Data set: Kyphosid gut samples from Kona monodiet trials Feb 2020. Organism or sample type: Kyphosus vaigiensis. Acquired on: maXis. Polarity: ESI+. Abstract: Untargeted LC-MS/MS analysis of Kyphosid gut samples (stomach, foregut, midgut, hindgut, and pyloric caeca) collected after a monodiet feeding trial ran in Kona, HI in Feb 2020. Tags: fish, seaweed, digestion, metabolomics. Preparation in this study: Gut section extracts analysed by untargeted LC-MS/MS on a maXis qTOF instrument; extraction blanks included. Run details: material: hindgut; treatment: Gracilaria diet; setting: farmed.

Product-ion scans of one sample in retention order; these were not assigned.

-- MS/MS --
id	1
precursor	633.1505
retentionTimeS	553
[184.8853:4]
[301.0560:3]
[633.1487:100]

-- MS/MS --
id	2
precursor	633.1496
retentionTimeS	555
[145.0499:3]
[184.8893:5]
[264.2680:4]
[633.1490:100]

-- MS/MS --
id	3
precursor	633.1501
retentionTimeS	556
[145.0498:2]
[184.8893:2]
[223.0628:2]
[284.8157:2]
[299.0618:2]
[356.0704:2]
[357.0712:2]
[358.0647:2]
[633.1512:100]

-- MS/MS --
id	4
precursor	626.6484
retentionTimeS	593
[184.8878:7]
[188.9071:5]
[190.9010:25]
[191.9029:5]
[226.1770:8]
[270.2054:10]
[280.2289:6]
[311.2928:8]
[331.9548:6]
[477.9883:6]
[478.9848:7]
[479.9888:6]
[541.0150:15]
[542.0103:14]
[622.0330:9]
[623.0311:100]
[624.0339:88]
[625.0418:7]

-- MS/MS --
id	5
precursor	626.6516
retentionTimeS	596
[190.9011:49]
[269.9370:6]
[311.2935:5]
[416.9728:5]
[455.9879:6]
[478.9970:8]
[540.0068:8]
[541.0115:16]
[542.0077:7]
[559.0237:10]
[622.0282:8]
[623.0308:99]
[624.0342:100]
[625.0266:12]

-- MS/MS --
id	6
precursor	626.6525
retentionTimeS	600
[184.8885:5]
[190.9016:41]
[191.9022:7]
[244.9273:4]
[284.8086:5]
[331.9536:5]
[477.9978:8]
[540.0073:5]
[541.0089:16]
[542.0156:10]
[622.0300:10]
[623.0325:100]
[624.0326:72]
[625.0284:9]

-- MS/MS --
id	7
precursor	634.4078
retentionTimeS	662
[90.9775:8]
[158.9640:32]
[226.9521:26]
[227.9559:3]
[264.2692:5]
[396.2161:20]
[397.2157:4]
[422.1959:2]
[423.1974:2]
[631.5496:2]
[632.3867:5]
[634.4083:100]

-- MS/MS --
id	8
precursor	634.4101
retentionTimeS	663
[90.9773:10]
[158.9639:29]
[200.9578:2]
[226.9506:28]
[396.2147:26]
[397.2176:8]
[422.1957:3]
[631.5364:3]
[632.3913:4]
[634.4080:100]

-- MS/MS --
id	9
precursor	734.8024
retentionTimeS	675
[90.9772:6]
[158.9637:27]
[200.9530:2]
[226.9510:100]
[227.9568:6]
[294.9384:5]
[324.8984:3]
[325.0179:2]
[362.9247:14]
[430.9116:4]
[673.5092:2]
[691.5091:2]

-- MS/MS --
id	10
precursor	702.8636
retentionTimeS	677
[90.9784:8]
[158.9639:25]
[160.9673:2]
[162.0492:4]
[175.0325:2]
[200.9521:4]
[226.9507:100]
[227.9538:7]
[228.9510:2]
[294.9382:5]
[362.9268:13]
[396.2097:3]
[430.9133:6]
[634.4089:36]
[635.4120:18]
[636.4151:5]

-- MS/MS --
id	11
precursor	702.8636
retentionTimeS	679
[90.9768:9]
[158.9631:28]
[159.9656:3]
[162.0493:2]
[200.9517:5]
[226.9512:100]
[227.9531:8]
[294.9355:4]
[362.9256:14]
[430.9110:6]
[634.4106:42]
[635.4091:11]
[636.4174:4]
[699.6346:2]

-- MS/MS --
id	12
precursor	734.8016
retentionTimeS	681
[90.9770:13]
[158.9640:25]
[226.9510:100]
[227.9534:6]
[228.9533:3]
[294.9381:9]
[324.8930:2]
[362.9248:8]
[392.8882:2]
[430.9088:3]
[673.5005:2]
[691.5019:2]
